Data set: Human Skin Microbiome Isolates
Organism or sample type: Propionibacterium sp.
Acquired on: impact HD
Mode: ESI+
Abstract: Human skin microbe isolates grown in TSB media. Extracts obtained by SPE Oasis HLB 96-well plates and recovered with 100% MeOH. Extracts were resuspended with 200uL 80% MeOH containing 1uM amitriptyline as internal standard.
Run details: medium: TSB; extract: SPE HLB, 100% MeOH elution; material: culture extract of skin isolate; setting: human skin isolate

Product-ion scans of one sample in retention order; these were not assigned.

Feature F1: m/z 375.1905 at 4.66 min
Product m/z, Relative
110.0420, 3
120.0520, 5
129.0742, 4
130.9745, 5
138.9967, 3
148.9851, 3
154.9913, 3
179.0319, 12
195.0645, 4
211.0603, 23
212.0639, 4
302.1248, 7
303.1226, 3
315.1322, 3
319.1243, 13
343.1623, 61
344.1671, 18
345.1686, 4
358.1867, 100
359.1905, 31
360.1855, 6
375.1898, 86

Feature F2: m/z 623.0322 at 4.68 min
Product m/z, Relative
125.9644, 5
269.9221, 6
289.9295, 8
290.9142, 5
291.9265, 5
331.9430, 14
333.9378, 5
351.9515, 9
353.9458, 5
373.9555, 5
393.9629, 25
395.9581, 5
413.9702, 16
415.9651, 15
455.9820, 21
457.9781, 7
475.9893, 24
477.9849, 38
540.0034, 100
541.0068, 9
558.0146, 32
623.0317, 84

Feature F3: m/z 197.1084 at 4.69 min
Product m/z, Relative
70.0307, 26
72.0448, 8
77.0048, 11
91.0222, 36
95.0159, 7
98.0289, 40
98.9444, 13
100.0447, 12
105.0037, 50
112.0001, 6
113.0436, 5
119.0206, 27
124.0849, 52
136.9891, 4
141.1160, 9
153.0415, 19
154.0491, 100
155.0544, 4
169.1100, 20
180.0794, 6
195.0922, 5
197.1088, 24

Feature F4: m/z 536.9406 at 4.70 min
Product m/z, Relative
70.0297, 32
84.0484, 21
115.0568, 14
120.0521, 26
129.0742, 36
136.0505, 20
169.1104, 29
195.0921, 14
197.1084, 22
209.0714, 13
217.1151, 20
226.1371, 26
240.1190, 14
255.2168, 76
256.2199, 14
263.1225, 100
264.1271, 18
326.1595, 15
389.1786, 20
461.1814, 38
479.1914, 15
535.2505, 16

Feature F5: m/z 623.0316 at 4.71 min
Product m/z, Relative
269.9230, 5
287.9340, 5
289.9304, 7
290.9139, 4
329.9463, 5
331.9436, 13
333.9378, 4
351.9504, 9
353.9461, 6
373.9570, 4
393.9636, 25
395.9589, 4
413.9700, 16
415.9671, 14
455.9826, 19
457.9792, 7
475.9897, 22
477.9853, 35
540.0036, 100
541.0052, 10
558.0159, 34
623.0312, 89

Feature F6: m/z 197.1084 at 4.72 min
Product m/z, Relative
70.0298, 31
72.0453, 15
77.0047, 26
91.0224, 41
95.0175, 13
98.0294, 75
98.9447, 12
100.0483, 10
105.0033, 85
111.9963, 13
116.9570, 9
119.0214, 45
124.0853, 53
130.9733, 8
136.9917, 8
137.0448, 14
141.1125, 16
152.0840, 13
153.0421, 24
154.0493, 100
169.1107, 21
197.1075, 28

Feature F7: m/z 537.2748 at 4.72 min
Product m/z, Relative
70.0305, 42
84.0478, 28
102.0245, 12
115.0570, 16
120.0526, 28
129.0750, 49
136.0497, 21
166.0616, 20
169.1103, 39
171.0541, 12
197.1075, 17
217.1148, 13
226.1372, 36
240.1173, 16
245.1121, 19
255.2173, 12
263.1245, 100
443.1760, 18
461.1816, 50
462.1897, 11
479.1938, 14
535.2563, 14

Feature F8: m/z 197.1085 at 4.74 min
Product m/z, Relative
70.0296, 23
72.0452, 17
77.0043, 17
82.0317, 5
91.0221, 24
98.0291, 47
98.9442, 16
100.0441, 7
105.0042, 72
106.0055, 5
119.0221, 42
123.0631, 6
124.0854, 42
134.9935, 5
137.0441, 5
141.1127, 11
149.0847, 5
154.0495, 100
155.0548, 10
169.1106, 21
180.0792, 8
197.1082, 36

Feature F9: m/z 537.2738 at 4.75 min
Product m/z, Relative
70.0294, 31
84.0465, 25
102.0222, 13
115.0574, 14
120.0529, 18
129.0761, 37
136.0483, 20
169.1095, 19
181.1130, 13
197.1094, 14
217.1145, 17
226.1373, 34
240.1190, 22
245.1140, 14
261.1080, 13
263.1237, 100
264.1243, 18
389.1770, 17
443.1727, 18
461.1841, 70
462.1870, 22
479.1956, 23

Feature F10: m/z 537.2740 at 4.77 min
Product m/z, Relative
70.0305, 10
84.0475, 9
116.0435, 8
120.0538, 7
129.0755, 19
136.0503, 9
166.0640, 9
169.1109, 13
226.1385, 15
240.1187, 6
245.1138, 7
263.1237, 44
389.2090, 6
423.1654, 9
443.1706, 15
461.1825, 100
462.1898, 28
463.1872, 8
479.1936, 33
480.1943, 6
534.3756, 6
535.3306, 6

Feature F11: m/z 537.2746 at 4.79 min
Product m/z, Relative
70.0306, 12
84.0483, 8
120.0534, 8
129.0756, 15
136.0493, 9
166.0665, 5
169.1111, 9
197.1066, 9
217.1138, 5
226.1367, 14
258.1290, 7
263.1233, 23
264.1282, 5
405.1566, 8
423.1712, 6
443.1709, 16
461.1832, 100
462.1861, 24
463.1865, 6
479.1958, 26
480.1963, 6
535.3149, 6

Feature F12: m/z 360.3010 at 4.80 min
Product m/z, Relative
70.0281, 6
81.0359, 5
84.0468, 4
95.0545, 8
97.0339, 3
107.0569, 5
110.0422, 4
112.0544, 3
114.0622, 8
120.0509, 4
130.0273, 3
130.9744, 5
132.0753, 65
133.0773, 5
150.0878, 5
155.0571, 3
255.2173, 100
256.2184, 15
360.2992, 13

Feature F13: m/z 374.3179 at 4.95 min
Product m/z, Relative
70.0319, 5
110.0411, 8
111.0429, 4
116.0415, 4
120.0509, 6
129.0733, 5
130.9737, 11
148.9858, 6
156.0534, 4
166.9975, 4
167.0680, 5
168.0959, 3
223.0271, 5
255.2163, 100
256.2189, 29
257.2258, 6
269.2359, 7
287.1068, 3
318.2296, 4
332.1773, 3

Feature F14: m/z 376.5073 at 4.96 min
Product m/z, Relative
70.0294, 6
84.0471, 4
95.0549, 7
120.0530, 16
129.0755, 9
130.9738, 14
132.0737, 4
148.9853, 11
167.0008, 6
207.1250, 4
217.1129, 5
223.0314, 22
226.1365, 7
255.2162, 100
256.2171, 16
263.1195, 7
269.2359, 11
318.2296, 19
319.2356, 4
337.1274, 4
358.1898, 11
374.3133, 5

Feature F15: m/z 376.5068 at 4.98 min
Product m/z, Relative
70.0306, 7
84.0480, 11
110.0427, 11
120.0519, 16
129.0754, 17
130.9743, 20
132.0769, 12
148.9882, 18
166.9984, 9
175.0929, 7
211.0601, 8
214.1009, 8
217.1124, 9
223.0305, 24
224.0328, 7
255.2162, 100
256.2170, 19
269.2337, 16
318.2298, 26
343.1591, 7
358.1870, 15
374.3181, 7

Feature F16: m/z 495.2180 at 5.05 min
Product m/z, Relative
70.0299, 6
77.0040, 6
105.0035, 74
106.0069, 9
110.0426, 3
120.0532, 3
130.9743, 3
143.0580, 3
154.9913, 7
171.0531, 3
195.0634, 5
211.0592, 14
212.0666, 3
373.1786, 3
374.1859, 3
419.1704, 4
439.1525, 18
440.1548, 5
475.2000, 4
478.2136, 8
493.2813, 4
495.2150, 100

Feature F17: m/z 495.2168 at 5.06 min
Product m/z, Relative
77.0051, 2
105.0037, 88
106.0062, 6
127.0595, 2
129.0748, 2
130.9742, 2
154.9922, 4
169.1111, 2
195.0638, 3
211.0600, 17
212.0643, 4
373.1764, 6
374.1829, 2
375.1767, 2
419.1723, 2
439.1524, 24
440.1570, 4
475.1993, 4
478.2104, 7
479.2166, 3
493.2872, 2
495.2155, 100

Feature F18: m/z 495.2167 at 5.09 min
Product m/z, Relative
70.0305, 3
105.0037, 100
106.0064, 9
195.0662, 3
196.0659, 2
211.0598, 22
373.1723, 5
374.1793, 4
419.1685, 4
422.1464, 3
439.1531, 15
440.1570, 4
457.1928, 2
475.2037, 3
478.2124, 5
493.2200, 3
493.2731, 3
495.2155, 94

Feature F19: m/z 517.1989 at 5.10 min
Product m/z, Relative
70.0305, 2
86.0264, 3
105.0411, 2
110.0410, 5
115.0575, 3
129.0752, 6
171.0561, 3
183.1260, 2
186.1083, 3
213.0358, 5
223.1236, 2
246.9619, 3
371.1532, 3
475.2050, 5
515.2815, 4
515.3193, 5
515.3647, 15
517.1989, 100

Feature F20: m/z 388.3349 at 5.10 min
Product m/z, Relative
95.0543, 3
109.0709, 3
130.9749, 5
148.9893, 3
255.2169, 28
256.2203, 5
269.2325, 100
270.2362, 27
388.3336, 6

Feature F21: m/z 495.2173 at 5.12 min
Product m/z, Relative
70.0293, 5
84.0490, 5
105.0040, 100
106.0063, 7
110.0415, 6
115.0626, 4
136.0498, 6
155.0578, 6
156.0522, 5
195.0616, 6
211.0599, 16
212.0666, 5
345.1837, 4
373.1784, 10
374.1834, 5
422.1475, 5
439.1503, 18
440.1548, 12
475.2052, 5
478.2100, 6
493.3036, 8
495.2157, 92

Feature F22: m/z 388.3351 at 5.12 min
Product m/z, Relative
86.0632, 2
120.0511, 3
130.9762, 4
148.9877, 3
176.9840, 3
255.2161, 59
256.2198, 11
269.2331, 100
270.2353, 17
271.2374, 4
313.1596, 2
388.3359, 4

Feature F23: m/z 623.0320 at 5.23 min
Product m/z, Relative
125.9643, 5
287.9348, 5
289.9307, 9
290.9131, 5
329.9478, 5
331.9428, 13
333.9395, 5
351.9500, 9
353.9457, 4
373.9559, 4
393.9622, 25
395.9576, 4
413.9692, 16
415.9651, 13
455.9820, 19
457.9791, 6
475.9894, 23
477.9856, 39
540.0037, 100
541.0066, 9
558.0153, 32
623.0311, 79

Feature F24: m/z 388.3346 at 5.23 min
Product m/z, Relative
70.0303, 3
88.0438, 6
114.0628, 11
130.9755, 2
132.0756, 76
133.0777, 7
150.0878, 6
283.2497, 100
284.2538, 23
388.3337, 12

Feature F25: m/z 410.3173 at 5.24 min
Product m/z, Relative
70.0284, 5
86.0642, 3
88.0449, 3
114.0635, 8
120.0518, 2
129.0744, 5
132.0752, 83
133.0790, 8
138.0407, 2
295.2517, 11
410.3172, 100

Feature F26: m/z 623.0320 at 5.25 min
Product m/z, Relative
125.9641, 4
269.9231, 4
289.9296, 7
290.9134, 5
291.9260, 5
329.9470, 4
331.9441, 12
333.9396, 4
351.9502, 9
353.9466, 5
373.9570, 5
393.9626, 26
413.9694, 15
415.9655, 15
455.9821, 22
457.9780, 6
475.9900, 23
477.9857, 38
540.0035, 100
541.0054, 10
558.0146, 33
623.0310, 81

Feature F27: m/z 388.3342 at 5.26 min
Product m/z, Relative
70.0298, 3
88.0433, 5
114.0622, 9
132.0755, 69
133.0784, 7
150.0884, 6
225.0229, 4
283.2498, 100
284.2524, 19
388.3326, 12

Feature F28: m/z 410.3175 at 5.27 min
Product m/z, Relative
84.0121, 6
84.0481, 6
88.0436, 5
110.0394, 4
120.0521, 8
127.0564, 6
129.0762, 5
130.9751, 6
132.0753, 90
133.0775, 6
143.0554, 5
148.9896, 5
197.1136, 6
295.2526, 11
410.3159, 100

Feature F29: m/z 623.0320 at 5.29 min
Product m/z, Relative
125.9643, 4
287.9338, 5
289.9313, 8
290.9138, 4
329.9481, 4
331.9440, 12
333.9379, 4
351.9506, 7
353.9469, 5
373.9562, 5
393.9636, 24
395.9590, 4
413.9714, 14
415.9656, 12
455.9813, 20
457.9782, 6
475.9890, 25
477.9852, 38
540.0037, 100
541.0082, 9
558.0148, 31
623.0322, 85

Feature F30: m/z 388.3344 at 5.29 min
Product m/z, Relative
70.0302, 2
88.0438, 6
114.0631, 10
129.0755, 2
130.9745, 5
132.0753, 72
133.0777, 4
149.0168, 3
150.0882, 7
207.0117, 5
223.0464, 8
225.0259, 24
281.0376, 3
283.2496, 100
284.2532, 18
299.0483, 6
388.3343, 11

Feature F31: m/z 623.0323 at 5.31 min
Product m/z, Relative
125.9637, 4
269.9234, 4
287.9351, 4
289.9303, 8
290.9154, 4
331.9433, 12
333.9395, 4
351.9511, 9
352.9366, 4
353.9455, 5
373.9564, 5
393.9637, 23
413.9705, 16
415.9655, 14
455.9821, 20
457.9787, 5
475.9895, 24
477.9847, 41
540.0037, 100
541.0063, 9
558.0143, 34
623.0314, 83

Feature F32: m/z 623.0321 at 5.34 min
Product m/z, Relative
269.9223, 5
287.9369, 4
289.9290, 7
290.9149, 5
329.9475, 4
331.9428, 13
333.9398, 4
351.9517, 10
353.9477, 5
373.9549, 5
393.9627, 24
395.9578, 4
413.9703, 14
415.9659, 13
455.9834, 19
457.9791, 8
475.9883, 21
477.9850, 39
540.0032, 100
541.0061, 9
558.0155, 34
623.0312, 89

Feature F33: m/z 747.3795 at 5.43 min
Product m/z, Relative
86.0638, 3
127.0594, 6
129.0747, 4
130.9758, 2
155.0569, 3
195.0647, 3
195.0943, 3
197.1052, 2
211.1273, 2
212.1203, 3
263.1263, 3
360.1859, 3
450.2216, 3
489.2349, 2
489.2814, 3
517.2767, 3
518.2829, 3
537.3094, 5
568.2838, 4
691.3053, 3
744.4530, 2
747.3760, 100

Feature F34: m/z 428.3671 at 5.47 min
Product m/z, Relative
95.0535, 2
309.2671, 100
310.2708, 24
311.2800, 3
324.3183, 3
428.3672, 5

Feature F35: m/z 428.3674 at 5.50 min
Product m/z, Relative
95.0541, 2
309.2669, 100
310.2698, 28
311.2782, 3
428.3665, 6

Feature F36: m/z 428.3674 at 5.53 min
Product m/z, Relative
83.0523, 2
95.0552, 3
309.2670, 100
310.2705, 25
311.2823, 6
428.3640, 7

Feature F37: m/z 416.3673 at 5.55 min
Product m/z, Relative
283.2491, 12
297.2660, 100
298.2694, 31
299.2765, 2
416.3639, 5

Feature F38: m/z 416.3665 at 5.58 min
Product m/z, Relative
283.2499, 79
284.2537, 15
285.2534, 2
297.2659, 100
298.2690, 24
299.2767, 4
416.3675, 8

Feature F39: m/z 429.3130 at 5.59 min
Product m/z, Relative
70.0299, 3
99.0121, 5
109.0713, 4
119.0565, 4
136.0504, 4
148.9872, 5
309.2653, 35
310.2713, 14
311.2789, 7
429.3122, 100

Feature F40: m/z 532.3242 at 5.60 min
Product m/z, Relative
70.0294, 20
109.0713, 8
115.0599, 10
120.0540, 20
123.0134, 9
155.0551, 10
169.1070, 11
213.0561, 8
217.1145, 8
263.1259, 27
311.2812, 100
312.2887, 31
408.3337, 10
529.3464, 20
532.3281, 15

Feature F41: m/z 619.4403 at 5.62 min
Product m/z, Relative
269.9231, 4
274.9194, 3
287.9354, 4
289.9287, 4
290.9130, 4
291.9265, 3
331.9431, 11
333.9408, 4
351.9500, 9
353.9464, 4
393.9631, 20
395.9588, 3
413.9707, 13
415.9663, 14
455.9828, 16
457.9796, 6
475.9894, 22
477.9847, 32
540.0043, 100
541.0087, 8
558.0146, 30
619.4382, 15

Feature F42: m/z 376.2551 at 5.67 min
Product m/z, Relative
86.0272, 14
91.0221, 4
98.0293, 5
117.0422, 31
118.0452, 3
119.0575, 63
120.0609, 5
129.0458, 3
130.0505, 3
130.9756, 3
131.0594, 28
143.0589, 4
145.0765, 100
146.0797, 18
157.0775, 7
159.0934, 50
160.0975, 9
171.0964, 3
185.1099, 13
186.1160, 3
249.1490, 3
376.2569, 6

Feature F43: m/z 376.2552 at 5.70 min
Product m/z, Relative
86.0277, 14
98.0292, 3
117.0413, 26
118.0437, 4
119.0578, 76
120.0613, 9
129.0432, 3
131.0586, 20
132.0618, 4
143.0627, 5
145.0763, 100
146.0802, 12
157.0765, 4
159.0936, 39
160.0966, 6
171.0949, 4
185.1122, 5
249.1508, 3
376.2539, 4

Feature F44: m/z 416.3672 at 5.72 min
Product m/z, Relative
70.0296, 3
88.0434, 5
114.0627, 12
132.0753, 84
133.0802, 5
150.0882, 8
283.2539, 6
297.2677, 2
311.2826, 100
312.2865, 29
313.2891, 2
416.3661, 18

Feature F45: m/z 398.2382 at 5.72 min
Product m/z, Relative
83.0518, 2
110.0416, 4
120.0535, 2
283.2467, 10
396.2197, 4
398.2367, 100

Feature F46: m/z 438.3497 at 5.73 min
Product m/z, Relative
70.0294, 8
88.0442, 3
114.0633, 4
129.0756, 3
132.0755, 94
133.0763, 6
163.0297, 2
183.1265, 11
211.1281, 8
229.1367, 22
309.2654, 8
326.1961, 8
438.3491, 100

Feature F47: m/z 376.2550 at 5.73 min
Product m/z, Relative
84.0124, 2
86.0276, 14
98.0282, 3
117.0401, 28
119.0573, 86
120.0639, 6
126.0654, 3
130.0507, 3
131.0592, 16
132.0634, 3
133.0750, 6
145.0759, 100
146.0781, 6
148.9856, 3
159.0928, 40
160.0969, 5
171.0943, 4
186.1175, 3
204.1546, 5
376.2515, 4

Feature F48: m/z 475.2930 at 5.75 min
Product m/z, Relative
174.9938, 2
251.0309, 100
252.0350, 15
253.0401, 3
269.0452, 2
307.0977, 81
308.1011, 14
311.2786, 2
363.1629, 48
364.1679, 16
419.2300, 3

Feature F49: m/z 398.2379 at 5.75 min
Product m/z, Relative
123.0182, 7
171.0415, 7
195.0645, 7
283.2521, 17
311.2881, 8
398.2386, 100

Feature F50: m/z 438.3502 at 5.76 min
Product m/z, Relative
70.0284, 6
114.0626, 6
132.0751, 86
133.0786, 8
163.0506, 3
171.0378, 3
183.1268, 12
211.1266, 12
229.1384, 26
230.1385, 3
309.2621, 8
326.1955, 5
438.3494, 100

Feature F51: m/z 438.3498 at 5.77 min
Product m/z, Relative
70.0297, 5
86.0636, 3
95.0541, 3
98.0295, 3
115.0639, 3
132.0764, 69
133.0769, 10
134.0801, 3
183.1266, 11
211.1248, 9
229.1364, 21
230.1417, 4
309.2617, 7
326.1962, 6
438.3493, 100

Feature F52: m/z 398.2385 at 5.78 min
Product m/z, Relative
174.9959, 9
283.2479, 26
297.2653, 17
398.2371, 100

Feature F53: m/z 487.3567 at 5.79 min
Product m/z, Relative
70.0284, 4
86.0641, 3
129.0779, 4
136.0515, 6
165.0700, 3
189.0635, 3
211.0625, 6
213.1069, 3
228.2141, 4
229.1396, 7
256.2503, 3
363.1623, 4
375.1673, 2
485.1098, 11
485.3008, 3
487.3561, 100

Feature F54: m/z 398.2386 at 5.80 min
Product m/z, Relative
70.0300, 8
109.0341, 8
110.0418, 8
251.1145, 9
283.2524, 29
297.2675, 13
311.2874, 9
398.2387, 100

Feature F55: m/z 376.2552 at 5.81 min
Product m/z, Relative
86.0276, 21
117.0434, 15
119.0570, 100
120.0611, 10
126.0638, 9
131.0576, 11
133.0743, 17
145.0759, 82
146.0788, 11
159.0937, 65
160.0965, 13
173.1104, 5
187.1276, 19
190.1024, 8
202.1024, 9
203.0648, 7
204.1556, 36
230.1379, 10
245.0535, 7
358.1904, 7
374.2886, 6
376.2531, 24

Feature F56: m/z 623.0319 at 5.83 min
Product m/z, Relative
269.9228, 5
287.9345, 5
289.9307, 8
290.9138, 4
291.9232, 4
309.9415, 4
331.9444, 12
351.9509, 11
353.9469, 4
373.9551, 4
393.9636, 28
395.9590, 5
413.9700, 15
415.9667, 14
455.9833, 24
457.9802, 6
475.9893, 27
477.9850, 40
540.0038, 100
541.0065, 10
558.0142, 35
623.0313, 92

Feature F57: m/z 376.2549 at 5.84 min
Product m/z, Relative
70.0289, 8
86.0275, 6
117.0399, 15
119.0573, 69
120.0603, 9
133.0729, 11
145.0771, 100
146.0782, 12
159.0930, 44
160.0963, 7
187.1267, 10
190.1014, 8
202.1024, 9
204.1552, 24
230.1370, 6
244.1501, 6
255.2168, 5
376.2557, 22

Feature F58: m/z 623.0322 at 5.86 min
Product m/z, Relative
125.9650, 5
269.9230, 6
287.9344, 4
289.9300, 8
291.9246, 5
311.9370, 4
329.9478, 4
331.9431, 11
333.9394, 5
351.9502, 10
353.9472, 7
393.9637, 24
413.9706, 14
415.9671, 13
455.9834, 20
457.9793, 7
475.9895, 23
477.9863, 43
540.0043, 100
541.0063, 11
558.0153, 33
623.0319, 82

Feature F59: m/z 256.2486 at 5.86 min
Product m/z, Relative
74.0239, 5
88.0445, 3
97.0694, 3
100.0471, 3
102.0607, 12
130.9759, 5
144.1133, 5
167.0968, 3
172.1482, 4
186.1643, 4
195.0910, 4
256.2484, 100

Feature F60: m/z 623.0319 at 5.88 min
Product m/z, Relative
125.9637, 5
269.9229, 5
287.9354, 5
289.9301, 8
291.9252, 5
311.9361, 6
329.9464, 5
331.9439, 14
351.9497, 10
353.9460, 5
373.9550, 5
393.9637, 25
413.9705, 15
415.9666, 15
455.9824, 20
457.9773, 7
475.9881, 24
477.9846, 39
540.0036, 100
541.0083, 10
558.0145, 35
623.0312, 85
